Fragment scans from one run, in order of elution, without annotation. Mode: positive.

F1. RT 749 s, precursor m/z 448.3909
165.0910 [100]
164.0832 [49]
430.3800 [37]
205.1219 [9]
109.1006 [3]

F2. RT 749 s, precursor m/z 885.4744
885.4752 [100]
583.2533 [64]
329.0271 [32]
629.2360 [25]
270.9860 [23]
749.5168 [18]
303.3168 [6]
609.2703 [6]
288.9971 [5]
347.1964 [5]
286.9828 [5]
521.3120 [5]
547.2366 [4]
198.9650 [4]
301.2119 [3]
531.2431 [3]
182.9706 [3]
89.9133 [3]

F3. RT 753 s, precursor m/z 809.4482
184.0734 [100]
583.4327 [46]
86.0970 [16]
185.0769 [12]
125.0001 [8]
216.9757 [6]
60.0813 [5]
373.2349 [4]
303.3255 [4]
325.2346 [4]
216.9502 [4]

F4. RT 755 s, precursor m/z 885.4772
885.4766 [100]
583.2523 [71]
329.0276 [33]
629.2365 [30]
270.9856 [20]
347.1960 [9]
288.9961 [5]
198.9654 [4]
286.9817 [3]
301.2124 [3]
228.9756 [2]
303.3186 [2]
182.9707 [2]

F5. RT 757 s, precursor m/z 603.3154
603.3147 [100]
483.3662 [15]
142.9387 [7]
67.0333 [4]
523.3624 [2]
490.4820 [2]
239.0860 [2]
115.9140 [2]
69.8793 [2]
553.1717 [2]

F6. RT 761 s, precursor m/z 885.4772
885.4760 [100]
583.2526 [67]
329.0279 [34]
629.2363 [30]
270.9860 [20]
347.1951 [9]
198.9643 [6]
288.9950 [5]
286.9817 [4]
301.2116 [4]
228.9754 [3]
345.0218 [2]

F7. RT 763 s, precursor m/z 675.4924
675.5000 [100]
588.4581 [19]
435.2832 [11]
128.0324 [9]
348.2525 [7]
303.3358 [7]
657.4778 [6]
335.2195 [4]
417.2683 [3]
329.7678 [3]
110.0214 [3]
229.0395 [3]
142.0981 [3]
55.9376 [2]

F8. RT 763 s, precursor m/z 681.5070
74.0971 [100]
681.5066 [61]
75.1002 [11]
343.2231 [10]
57.0706 [8]
399.2507 [7]
578.8530 [3]
381.2539 [3]

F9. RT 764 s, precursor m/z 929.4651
861.4769 [100]
583.2518 [43]
605.2363 [30]
329.0279 [20]
270.9861 [14]
303.3213 [7]
323.1947 [6]
861.2906 [5]

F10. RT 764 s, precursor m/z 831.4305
831.4301 [100]
603.2198 [47]
555.2197 [43]
329.0274 [22]
270.9857 [22]
146.9822 [12]
648.5078 [11]
86.0969 [10]
321.1803 [6]
273.1804 [6]
303.3326 [5]
288.9978 [5]
603.3271 [4]
228.9752 [3]
62.9824 [3]
81.0704 [2]
74.9935 [2]
374.8235 [2]

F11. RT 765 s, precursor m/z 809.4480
184.0734 [100]
583.4324 [31]
86.0970 [17]
185.0772 [15]
125.0000 [10]
581.2374 [8]
555.2213 [8]
265.9622 [6]
129.9878 [6]
329.0280 [5]
325.2357 [4]
303.3186 [4]
270.9860 [4]
373.2318 [4]
60.0815 [3]
90.9771 [3]
226.9519 [3]

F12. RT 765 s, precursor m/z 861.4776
861.4763 [100]
583.2524 [55]
605.2369 [41]
329.0279 [36]
270.9862 [23]
323.1948 [8]
288.9975 [5]
301.2121 [4]
198.9651 [4]
286.9821 [4]
74.0972 [3]
635.4620 [3]
228.9757 [3]
62.9824 [2]
583.3598 [2]
182.9696 [2]
481.3113 [2]

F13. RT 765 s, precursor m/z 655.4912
655.4904 [100]
317.2092 [39]
74.0973 [11]
373.2380 [11]
327.7145 [4]
64.9767 [4]
117.8713 [4]

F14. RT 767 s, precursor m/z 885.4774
885.4756 [100]
583.2524 [76]
329.0276 [38]
629.2367 [30]
270.9859 [23]
347.1949 [9]
198.9650 [6]
288.9970 [6]
301.2114 [4]
228.9752 [3]
286.9809 [3]
182.9708 [2]

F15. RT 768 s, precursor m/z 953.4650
885.4764 [100]
583.2518 [51]
629.2383 [24]
329.0284 [21]
270.9862 [17]
216.8491 [13]
347.1950 [6]
216.8241 [4]
885.2803 [4]
198.9655 [4]
303.3295 [4]

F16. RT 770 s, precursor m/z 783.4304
184.0735 [100]
783.4293 [70]
583.2517 [24]
86.0968 [20]
555.2200 [19]
329.0280 [18]
527.1899 [16]
185.0768 [15]
270.9857 [13]
125.0001 [8]
146.9816 [6]
60.0813 [4]
288.9966 [4]
303.3394 [4]
198.9648 [3]

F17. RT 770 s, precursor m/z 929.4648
861.4766 [100]
583.2515 [36]
605.2368 [30]
329.0278 [21]
270.9849 [14]
288.9954 [6]
323.1958 [4]
544.8461 [3]

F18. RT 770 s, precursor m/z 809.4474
184.0735 [100]
809.4451 [32]
583.4341 [21]
86.0970 [18]
581.2401 [16]
555.2208 [14]
185.0767 [13]
329.0279 [10]
124.9998 [8]
270.9861 [6]
265.9626 [6]
129.9875 [6]
158.9641 [5]
226.9516 [5]
90.9770 [4]
325.2349 [4]
74.0970 [3]

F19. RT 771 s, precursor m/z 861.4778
861.4761 [100]
583.2519 [46]
605.2359 [38]
329.0275 [33]
270.9859 [20]
323.1952 [7]
301.2126 [6]
198.9650 [4]
288.9963 [4]
635.4665 [4]
286.9829 [3]
228.9754 [3]
62.9823 [2]
182.9699 [2]
503.2979 [2]
741.6865 [2]
321.9853 [2]
382.2259 [2]

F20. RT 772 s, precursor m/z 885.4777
885.4761 [100]
583.2522 [73]
329.0275 [39]
629.2360 [26]
270.9859 [21]
347.1956 [9]
216.9425 [8]
198.9657 [5]
288.9971 [5]
301.2122 [4]
286.9824 [4]
228.9751 [2]
583.3588 [2]
303.3427 [2]

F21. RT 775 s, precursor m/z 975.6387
975.6391 [100]
813.5851 [31]
303.3157 [5]
303.3528 [5]
226.9500 [4]
365.1060 [4]
722.6156 [3]
695.3317 [3]
862.2879 [2]
584.5327 [2]

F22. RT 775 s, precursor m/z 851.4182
783.4304 [100]
583.2516 [30]
329.0256 [23]
555.2198 [16]
270.9847 [15]
527.1892 [15]
217.8004 [10]
217.7759 [6]
303.3327 [5]
184.0718 [5]
301.2131 [4]
87.0460 [4]
746.1925 [4]
421.8584 [4]
94.9075 [4]

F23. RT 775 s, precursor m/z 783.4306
783.4306 [100]
184.0734 [71]
583.2526 [39]
527.1897 [25]
329.0275 [24]
555.2213 [19]
270.9864 [17]
86.0971 [14]
185.0767 [11]
125.0004 [7]
288.9978 [5]
198.9657 [4]
87.0454 [4]
245.1501 [4]
146.9822 [4]
303.3151 [3]
303.3528 [3]
301.2128 [3]

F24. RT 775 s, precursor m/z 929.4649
861.4763 [100]
583.2518 [41]
605.2365 [31]
329.0280 [19]
270.9852 [13]
303.3396 [6]
861.2937 [5]
323.1942 [4]
301.2099 [4]
583.1583 [4]

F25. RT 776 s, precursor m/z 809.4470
184.0735 [100]
809.4444 [45]
581.2378 [24]
555.2219 [19]
86.0970 [19]
329.0286 [16]
583.4349 [12]
185.0767 [11]
270.9860 [9]
265.9632 [8]
125.0000 [8]
226.9514 [8]
129.9877 [7]
158.9646 [6]
303.3304 [5]
60.0816 [5]
90.9771 [5]
288.9958 [3]

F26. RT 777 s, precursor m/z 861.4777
861.4764 [100]
583.2523 [55]
605.2370 [43]
329.0279 [32]
270.9857 [23]
323.1956 [6]
288.9973 [5]
198.9656 [4]
301.2130 [4]
303.3265 [3]
635.4636 [3]
286.9813 [3]
228.9767 [3]
583.3577 [3]
605.3497 [2]
329.0679 [2]
62.9824 [2]
182.9698 [2]

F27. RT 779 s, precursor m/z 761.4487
535.4330 [100]
184.0736 [40]
297.2044 [17]
303.3324 [7]
353.2650 [6]
86.0968 [5]
185.0773 [4]
257.2128 [3]
325.2340 [3]

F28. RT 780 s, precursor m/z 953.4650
885.4775 [100]
583.2527 [46]
329.0280 [21]
629.2367 [18]
216.8998 [15]
270.9858 [11]
216.8733 [9]
303.3274 [8]
347.1955 [7]
885.2816 [5]
521.9394 [4]
383.2474 [4]
383.3012 [3]

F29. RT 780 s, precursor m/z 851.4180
783.4306 [100]
583.2512 [34]
527.1898 [20]
216.7864 [20]
329.0277 [19]
270.9858 [14]
555.2205 [10]
303.3377 [6]
74.0968 [5]
87.0458 [4]
288.9951 [4]

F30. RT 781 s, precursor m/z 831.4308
831.4310 [100]
146.9817 [36]
603.2217 [29]
648.5029 [29]
555.2203 [28]
329.0277 [28]
583.2496 [19]
86.0969 [18]
553.2797 [16]
270.9865 [14]
575.1904 [11]
321.1799 [9]
505.8273 [6]

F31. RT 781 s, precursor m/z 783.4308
783.4297 [100]
184.0734 [53]
583.2526 [42]
527.1897 [32]
329.0276 [24]
270.9859 [18]
555.2222 [13]
86.0969 [8]
185.0774 [8]
301.2118 [4]
87.0451 [4]
124.9999 [4]
198.9651 [4]
245.1488 [3]
288.9970 [3]
303.3375 [3]
146.9818 [2]
273.1808 [2]

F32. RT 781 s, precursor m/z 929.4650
861.4771 [100]
583.2531 [33]
605.2389 [28]
329.0266 [17]
270.9860 [14]
217.7976 [6]
861.2914 [5]
217.7727 [5]
323.1954 [4]
288.9971 [4]
303.3450 [3]

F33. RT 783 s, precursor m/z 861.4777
861.4777 [100]
583.2523 [56]
605.2366 [49]
329.0280 [34]
270.9855 [19]
217.1322 [12]
323.1965 [8]
301.2127 [6]
198.9662 [5]
286.9803 [3]
329.0685 [3]
288.9962 [3]
635.4634 [3]
74.0969 [3]
303.3466 [2]
62.9824 [2]
142.9392 [2]
567.8931 [2]

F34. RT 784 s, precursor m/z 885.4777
885.4759 [100]
583.2521 [65]
329.0279 [35]
629.2365 [29]
270.9857 [22]
347.1964 [9]
198.9657 [6]
288.9968 [6]
547.2341 [5]
301.2129 [4]
607.2487 [4]
605.2370 [3]
74.0970 [3]
286.9815 [3]
505.7858 [2]
461.4821 [2]
786.0332 [2]
125.9361 [2]

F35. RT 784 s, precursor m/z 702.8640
226.9517 [100]
90.9771 [73]
158.9642 [57]
362.9237 [9]
89.0603 [5]
461.2964 [5]
83.8738 [4]
74.0973 [4]

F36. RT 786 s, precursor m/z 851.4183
783.4306 [100]
583.2526 [29]
527.1902 [25]
329.0280 [16]
270.9861 [14]
555.2164 [8]
216.7734 [7]
216.7992 [6]
783.5976 [4]
303.3359 [4]
87.0459 [4]
288.9961 [3]

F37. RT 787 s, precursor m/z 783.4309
783.4301 [100]
184.0735 [47]
583.2527 [47]
527.1895 [33]
329.0280 [32]
270.9859 [23]
555.2220 [11]
86.0970 [9]
185.0773 [7]
245.1485 [6]
288.9976 [6]
198.9645 [5]
125.0003 [5]
87.0451 [4]
286.9813 [3]
301.2121 [3]
62.9822 [3]
228.9756 [3]

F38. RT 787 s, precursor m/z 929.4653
861.4774 [100]
583.2526 [40]
605.2362 [35]
329.0266 [22]
270.9864 [14]
303.3355 [7]
365.3244 [4]

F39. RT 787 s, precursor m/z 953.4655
885.4772 [100]
583.2522 [46]
329.0286 [20]
270.9863 [15]
629.2339 [13]
303.3179 [10]
607.2538 [5]
345.0229 [5]
303.3540 [4]
625.4310 [4]
288.9940 [4]
655.7085 [4]
123.1284 [3]
267.9442 [3]
490.5272 [3]
143.1719 [3]
67.9680 [3]
286.9824 [3]

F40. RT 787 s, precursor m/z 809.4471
184.0735 [100]
809.4440 [55]
581.2343 [24]
555.2211 [23]
86.0970 [18]
329.0272 [16]
265.9630 [15]
185.0772 [14]
583.4323 [14]
270.9857 [12]
129.9879 [11]
226.9509 [11]
125.0001 [10]
90.9773 [10]
158.9639 [10]
303.3138 [5]
60.0815 [4]
273.1809 [4]

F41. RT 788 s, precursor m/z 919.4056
783.4299 [100]
583.2543 [41]
270.9861 [25]
527.1899 [23]
329.0284 [19]
555.2179 [10]
783.2805 [9]
345.0242 [9]
148.9260 [8]
812.4662 [7]
274.7412 [7]
454.1291 [6]
154.1614 [5]
185.1848 [5]
611.5404 [5]

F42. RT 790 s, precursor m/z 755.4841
687.4936 [100]
90.9774 [14]
218.1911 [13]
218.1669 [11]
74.0972 [10]
146.9816 [8]
303.3133 [7]
253.8692 [6]

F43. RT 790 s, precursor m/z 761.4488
535.4332 [100]
184.0731 [28]
297.2046 [12]
353.2657 [7]
86.0967 [5]
303.3402 [5]
185.0769 [4]
249.0020 [4]
523.2151 [3]

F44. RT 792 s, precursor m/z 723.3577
723.3571 [100]
603.4072 [20]
303.3179 [15]
218.8423 [6]
303.3543 [6]
478.5369 [5]
533.4871 [5]
78.9331 [5]

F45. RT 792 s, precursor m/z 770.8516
226.9516 [100]
158.9641 [56]
90.9771 [55]
184.0742 [22]
303.3421 [9]
74.0971 [7]
189.8897 [5]
703.2596 [4]
345.3293 [4]

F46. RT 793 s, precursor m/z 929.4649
861.4760 [100]
583.2524 [36]
605.2349 [28]
217.1458 [24]
329.0290 [19]
270.9858 [12]
861.2961 [7]
301.2112 [7]
427.0595 [6]
799.3257 [5]
288.9976 [5]
764.7176 [5]
457.6993 [5]

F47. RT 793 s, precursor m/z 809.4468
184.0734 [100]
809.4451 [52]
581.2365 [25]
555.2219 [19]
86.0969 [17]
185.0771 [15]
129.9880 [13]
270.9850 [11]
265.9621 [11]
329.0258 [10]
226.9511 [10]
583.4382 [10]
158.9640 [9]
90.9772 [9]
125.0001 [8]
303.3394 [5]
60.0815 [5]
74.0970 [4]

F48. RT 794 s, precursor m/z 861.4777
861.4762 [100]
583.2522 [43]
605.2373 [35]
329.0284 [26]
270.9857 [16]
74.0969 [6]
288.9982 [4]
323.1949 [4]
301.2099 [4]
228.9761 [3]
377.2642 [3]
308.1734 [3]
509.8734 [3]
231.9519 [3]
158.8216 [3]

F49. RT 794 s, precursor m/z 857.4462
857.4451 [100]
555.2211 [72]
329.0278 [39]
629.2383 [26]
270.9869 [22]
198.9653 [10]
347.1940 [8]
565.8682 [5]
74.0969 [5]
650.4147 [4]
218.1502 [4]
471.2404 [4]
62.9425 [4]

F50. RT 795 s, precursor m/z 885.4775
885.4763 [100]
583.2515 [62]
547.2334 [51]
607.2556 [36]
329.0278 [32]
270.9865 [27]
629.2349 [21]
347.1965 [8]
74.0969 [8]
519.2390 [7]
288.9957 [6]
606.2443 [6]
303.3438 [5]
547.1485 [5]
303.3135 [5]
286.9793 [5]
355.2748 [4]
301.2097 [4]

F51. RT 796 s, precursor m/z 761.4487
535.4335 [100]
184.0735 [29]
297.2025 [16]
353.2628 [6]
185.0759 [4]
523.2141 [4]
224.9128 [4]
249.0026 [3]
86.0968 [3]
55.9875 [3]

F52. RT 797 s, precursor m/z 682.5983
74.0971 [100]
57.0706 [11]
218.1946 [10]
303.3185 [4]

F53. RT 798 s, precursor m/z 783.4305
783.4302 [100]
184.0735 [49]
583.2523 [49]
527.1899 [34]
329.0276 [29]
270.9860 [21]
86.0970 [11]
555.2220 [10]
185.0771 [8]
245.1499 [6]
124.9999 [6]
217.7941 [5]
288.9980 [5]
87.0454 [4]
198.9659 [4]
301.2118 [4]
146.9814 [3]
182.9707 [2]

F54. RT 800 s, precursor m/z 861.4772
861.4744 [100]
583.2535 [50]
605.2359 [48]
329.0276 [32]
216.8626 [24]
270.9853 [20]
216.8888 [14]
303.3213 [11]
754.5367 [8]
230.9938 [6]
323.1937 [5]
184.0728 [5]

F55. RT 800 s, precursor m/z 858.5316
751.5328 [100]
523.3239 [15]
469.2759 [9]
495.2913 [5]
497.3079 [5]
329.0266 [5]
556.2213 [4]
85.0289 [4]
61.0290 [4]
95.0859 [4]
91.0395 [4]
630.2343 [3]

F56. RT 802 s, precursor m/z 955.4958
751.5337 [100]
90.9772 [20]
523.3249 [18]
299.0734 [15]
259.0796 [15]
497.3091 [10]
495.2910 [10]
469.2780 [9]
887.4814 [8]
158.9643 [8]
303.3170 [8]
773.5131 [6]
537.3009 [6]
509.2702 [5]
91.0391 [5]
714.9153 [4]
73.0288 [4]
650.7586 [4]

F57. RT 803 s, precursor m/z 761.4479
535.4333 [100]
184.0734 [50]
297.2036 [11]
86.0970 [7]
303.3377 [7]
353.2683 [6]
185.0761 [6]
125.0002 [4]
160.1446 [4]
116.0809 [4]
75.0889 [3]
98.0495 [3]

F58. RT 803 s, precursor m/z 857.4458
857.4441 [100]
555.2224 [65]
329.0276 [32]
629.2347 [30]
270.9847 [24]
347.1947 [8]
273.1798 [8]
303.3462 [7]
288.9973 [6]
146.9822 [6]
198.9643 [4]
372.4043 [3]
346.4210 [3]

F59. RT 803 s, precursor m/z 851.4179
783.4302 [100]
583.2524 [37]
527.1883 [21]
329.0273 [21]
270.9860 [17]
555.2188 [7]
198.9641 [5]
245.1494 [4]
74.0970 [4]
345.0236 [4]
301.2119 [4]
148.9249 [4]
87.0456 [4]
697.7613 [3]

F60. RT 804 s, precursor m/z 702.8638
226.9517 [100]
90.9771 [68]
158.9642 [67]
226.9263 [6]
362.9289 [5]
74.0971 [5]
183.8378 [4]
470.9540 [4]
303.3347 [4]
129.9879 [4]
170.0083 [4]
523.6566 [4]

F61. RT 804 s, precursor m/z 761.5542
761.5547 [100]
535.4343 [35]
184.0738 [16]
297.2051 [5]
353.2670 [3]
185.0764 [2]
523.2184 [2]
313.2711 [2]
151.8908 [2]
532.6793 [2]
303.7429 [2]
86.0970 [2]
125.0003 [1]
57.0707 [1]

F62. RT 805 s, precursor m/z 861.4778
861.4780 [100]
583.2554 [57]
605.2348 [39]
329.0270 [31]
270.9859 [30]
216.9675 [24]
216.9413 [17]
635.4598 [8]
323.1976 [8]
303.3140 [7]
247.2592 [7]
303.3460 [7]
301.2127 [6]
109.1008 [5]

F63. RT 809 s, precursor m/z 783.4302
783.4294 [100]
184.0734 [98]
583.2516 [44]
527.1893 [32]
329.0277 [30]
270.9861 [19]
86.0971 [16]
185.0770 [14]
125.0002 [8]
245.1493 [8]
555.2219 [8]
146.9819 [6]
288.9971 [6]
74.0970 [5]
87.0454 [5]
198.9650 [3]
60.0814 [3]

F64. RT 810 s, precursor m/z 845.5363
777.5490 [100]
521.3087 [26]
497.3094 [14]
85.0290 [6]
81.0705 [4]
97.0290 [4]
95.0861 [4]
61.0291 [4]
91.0395 [4]
73.0291 [4]
337.2736 [3]
127.0396 [3]

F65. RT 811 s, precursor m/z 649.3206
649.3223 [100]
529.3699 [24]
303.3234 [4]
142.9388 [3]
567.0280 [2]

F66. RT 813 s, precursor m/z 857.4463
857.4448 [100]
555.2209 [49]
629.2345 [33]
329.0260 [22]
217.7654 [21]
270.9854 [19]
198.9653 [7]
347.1970 [7]
146.9813 [6]
273.1796 [5]
303.3357 [5]
288.9955 [4]
362.6542 [4]
117.9197 [4]
626.3710 [4]
294.7848 [4]
268.9223 [4]
581.6428 [4]

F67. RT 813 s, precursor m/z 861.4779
861.4778 [100]
583.2563 [37]
605.2377 [35]
329.0271 [32]
270.9858 [18]
218.1951 [15]
635.4616 [10]
303.3279 [6]
323.1942 [6]
709.8893 [6]
348.7375 [5]
129.0903 [4]
134.8790 [4]

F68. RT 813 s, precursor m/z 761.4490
535.4341 [100]
184.0733 [68]
693.3455 [31]
86.0972 [13]
297.2031 [13]
625.4568 [13]
125.0003 [11]
185.0776 [9]
353.2669 [8]
303.3351 [7]
89.0125 [6]
204.0159 [6]
64.8984 [5]

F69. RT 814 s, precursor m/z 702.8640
226.9518 [100]
90.9772 [71]
158.9643 [58]
294.9379 [5]
74.0969 [4]
362.9253 [3]
89.0603 [3]

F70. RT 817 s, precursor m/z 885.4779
885.4750 [100]
583.2534 [52]
547.2338 [42]
607.2568 [26]
329.0276 [24]
629.2366 [19]
270.9864 [18]
303.3164 [12]
303.3527 [10]
347.1926 [8]
171.9296 [5]
289.9440 [5]
394.0833 [5]

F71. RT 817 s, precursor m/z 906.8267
226.9516 [100]
158.9647 [51]
90.9772 [44]
362.9260 [22]
430.9145 [8]
838.4716 [8]
74.0972 [7]
129.9873 [6]
553.2170 [6]
438.3605 [6]
198.9973 [6]
108.8450 [5]
257.1101 [5]
184.8148 [5]
595.5911 [5]
148.9291 [5]

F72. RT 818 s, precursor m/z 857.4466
857.4457 [100]
555.2205 [46]
329.0264 [25]
629.2394 [24]
270.9858 [15]
303.3327 [8]
347.1940 [7]
182.9695 [5]
690.3048 [5]
146.9816 [4]
476.6563 [4]
425.7163 [4]
61.9015 [4]
126.0192 [4]

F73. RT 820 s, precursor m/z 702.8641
226.9516 [100]
90.9772 [68]
158.9643 [57]
303.3431 [6]
362.9253 [6]

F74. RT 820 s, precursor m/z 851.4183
783.4290 [100]
583.2543 [38]
527.1917 [27]
329.0280 [23]
270.9862 [14]
303.3383 [10]
555.2202 [7]
87.0457 [4]
303.3036 [4]
255.0695 [4]
195.8474 [4]

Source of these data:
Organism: Desmarestia viridis
Acquired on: Q Exactive HF
Preparation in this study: Seawater extracted on PPL solid phase cartridges; algal tissue extracts; LC-MS/MS on Q Exactive HF.
Sample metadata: material: algal tissue extract; setting: kelp forest site 2
Data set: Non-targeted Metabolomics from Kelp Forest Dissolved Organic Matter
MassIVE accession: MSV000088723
